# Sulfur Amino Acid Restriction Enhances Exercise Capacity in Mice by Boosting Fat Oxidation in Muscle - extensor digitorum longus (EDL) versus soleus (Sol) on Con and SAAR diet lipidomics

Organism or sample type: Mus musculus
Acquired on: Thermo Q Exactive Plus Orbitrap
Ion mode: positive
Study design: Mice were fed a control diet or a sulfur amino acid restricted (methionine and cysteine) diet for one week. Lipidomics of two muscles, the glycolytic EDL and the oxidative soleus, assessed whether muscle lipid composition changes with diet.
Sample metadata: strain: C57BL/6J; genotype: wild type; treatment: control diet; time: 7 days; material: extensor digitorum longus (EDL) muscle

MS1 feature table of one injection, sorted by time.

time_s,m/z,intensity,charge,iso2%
488,410.347,5.9e5,-,-
488,702.399,4.3e5,1,-
488,296.294,4.1e5,-,-
488,311.200,3.7e5,-,-
488,265.195,3.5e5,-,-
488,542.322,3.1e5,-,-
488,554.441,2.1e5,-,-
488,507.329,2.0e5,-,-
488,398.305,1.8e5,-,-
488,347.294,1.7e5,-,-
488,568.457,1.7e5,-,-
488,707.354,1.6e5,-,-
488,596.334,1.6e5,-,-
488,418.273,1.5e5,-,-
488,331.226,1.5e5,-,-
488,566.478,1.5e5,-,-
490,253.195,9.5e5,1,-
490,349.309,5.2e5,-,-
490,286.310,4.0e5,-,-
490,540.462,2.4e5,-,-
490,279.174,2.1e5,-,-
490,548.275,2.1e5,-,-
490,652.381,1.7e5,-,-
490,491.254,1.7e5,-,-
490,372.289,1.6e5,-,-
491,934.528,5.1e5,1,-
491,413.232,2.7e5,-,-
491,321.182,1.8e5,-,-
491,916.517,1.5e5,-,-
493,444.368,7.7e5,1,-
493,631.469,5.7e5,1,-
493,609.379,4.4e5,1,-
493,364.320,3.5e5,-,-
493,430.258,3.5e5,-,-
493,746.562,3.5e5,1,-
493,722.447,2.7e5,-,-
493,596.355,2.1e5,-,-
493,421.367,1.7e5,-,-
493,405.297,1.6e5,-,-
494,597.379,8.9e5,1,-
494,583.364,8.5e5,1,-
494,627.390,5.7e5,1,-
494,448.339,5.1e5,1,-
494,283.263,4.5e5,-,-
494,349.294,3.4e5,-,-
494,255.174,3.1e5,-,-
494,611.395,3.0e5,1,-
494,322.274,2.6e5,-,-
494,366.321,2.4e5,-,-
494,461.340,1.7e5,-,-
494,351.192,1.7e5,-,-
494,532.258,1.7e5,-,-
494,604.441,1.6e5,-,-
494,478.389,1.5e5,-,-
494,327.289,1.5e5,-,-
495,312.362,1.3e6,1,-
495,297.184,6.8e5,1,-
495,704.436,6.4e5,1,-
495,702.535,5.0e5,1,-
495,324.289,3.7e5,-,-
495,463.302,2.5e5,-,-
495,676.417,2.1e5,-,-
495,918.534,2.0e5,-,-
495,709.391,2.0e5,-,-
495,358.367,1.6e5,-,-
495,888.111,1.5e5,-,-
497,580.360,1.2e6,1,-
497,554.287,7.3e5,1,-
497,355.187,4.0e5,-,-
497,466.425,3.2e5,1,-
497,865.595,2.0e5,2,-
497,707.455,1.9e5,-,-
497,331.261,1.8e5,-,-
497,424.378,1.7e5,-,-
498,729.454,8.6e5,1,-
498,380.258,7.5e5,1,-
498,462.306,6.6e5,-,-
498,291.268,4.9e5,-,-
498,370.214,4.6e5,-,-
498,351.289,3.7e5,-,-
498,492.316,2.6e5,-,-
498,762.457,2.4e5,-,-
498,430.294,2.1e5,-,-
498,560.415,1.8e5,-,-
498,420.259,1.7e5,-,-
498,728.551,1.7e5,-,-
498,339.250,1.7e5,-,-
498,552.462,1.6e5,-,-
498,767.412,1.5e5,-,-
500,259.154,1.3e6,1,-
500,297.159,1.1e6,1,-
500,827.439,9.1e5,1,-
500,504.352,7.5e5,1,-
500,658.509,6.9e5,1,-
500,269.138,4.5e5,-,-
500,441.188,4.4e5,-,-
500,594.376,3.3e5,1,-
500,843.582,3.0e5,2,-
500,542.441,2.2e5,-,-
501,379.320,1.2e6,1,-
501,267.174,8.7e5,1,-
501,387.216,1.9e5,-,-
501,421.339,1.6e5,-,-
501,368.323,1.6e5,-,-
501,402.321,1.6e5,-,-
501,500.372,1.5e5,-,-
502,399.358,9.9e5,1,-
502,414.357,6.8e5,1,-
502,414.321,6.7e5,1,-
502,314.268,3.2e5,-,-
502,571.237,2.6e5,-,-
502,397.294,2.6e5,-,-
502,821.570,2.5e5,2,-
502,538.314,2.1e5,-,-
502,534.296,1.5e5,-,-
504,297.242,9.1e5,1,-
504,475.297,6.1e5,1,-
504,297.082,5.5e5,-,-
504,371.101,5.5e5,-,-
504,445.120,2.9e5,-,-
504,419.276,2.6e5,-,-
504,480.157,2.0e5,-,-
504,334.295,1.9e5,-,-
504,562.235,1.7e5,-,-
504,473.344,1.4e5,-,-
505,267.210,1.3e6,1,-
505,333.276,1.0e6,1,-
505,285.185,7.2e5,1,-
505,463.130,6.3e5,1,-
505,490.316,5.1e5,1,29
505,615.487,4.1e5,-,-
505,410.399,3.9e5,-,-
505,386.305,3.5e5,-,-
505,799.557,3.2e5,2,-
505,546.355,3.0e5,-,-
505,452.409,2.8e5,-,-
505,476.373,2.7e5,-,-
505,356.352,2.7e5,-,-
505,275.273,2.7e5,-,-
505,293.283,2.7e5,-,-
505,508.188,1.8e5,-,-
505,335.198,1.7e5,-,-
505,251.237,1.6e5,-,-
505,361.310,1.5e5,-,-
507,430.389,4.1e5,-,-
507,788.609,3.4e5,1,-
507,777.544,3.2e5,2,-
507,620.391,2.5e5,-,-
507,473.290,2.4e5,-,-
507,606.376,2.2e5,-,-
507,307.226,2.0e5,-,-
507,622.370,1.9e5,-,-
507,315.230,1.6e5,-,-
507,495.272,1.6e5,-,-
507,562.402,1.5e5,-,-
508,369.383,4.1e5,-,-
508,622.407,2.3e5,-,-
508,632.391,2.0e5,-,-
508,400.378,1.9e5,-,-
508,449.362,1.7e5,-,-
508,270.315,1.6e5,-,-
510,454.292,1.3e6,1,-
510,429.318,3.0e5,-,-
510,755.531,2.9e5,2,-
511,570.457,1.3e6,1,-
511,363.286,1.3e6,1,-
511,336.326,9.8e5,1,-
511,426.393,4.5e5,1,-
511,370.295,3.6e5,-,-
511,646.407,3.4e5,1,-
511,407.336,3.3e5,-,-
511,383.351,2.8e5,-,-
511,376.318,2.0e5,-,-
511,341.247,2.0e5,-,-
511,624.387,1.7e5,-,-
511,319.299,1.7e5,-,-
512,706.452,5.5e5,1,-
512,480.441,5.4e5,1,-
512,398.362,4.6e5,1,-
512,305.283,3.6e5,-,-
512,717.614,3.1e5,-,-
512,733.517,2.9e5,2,-
512,392.313,2.2e5,-,-
514,468.441,1.3e6,1,-
514,454.425,1.1e6,1,-
514,313.216,1.0e6,1,-
514,363.325,6.3e5,1,-
514,482.456,4.7e5,1,-
514,544.337,3.7e5,-,-
514,403.318,3.4e5,-,-
514,330.242,1.9e5,-,-
515,269.190,9.6e5,1,-
515,400.321,4.9e5,1,-
515,711.505,3.1e5,2,-
515,393.336,2.7e5,-,-
515,472.399,1.6e5,-,-
517,271.242,1.0e6,1,-
517,372.230,1.0e6,1,31
517,406.367,8.2e5,1,12
517,265.195,3.0e5,-,-
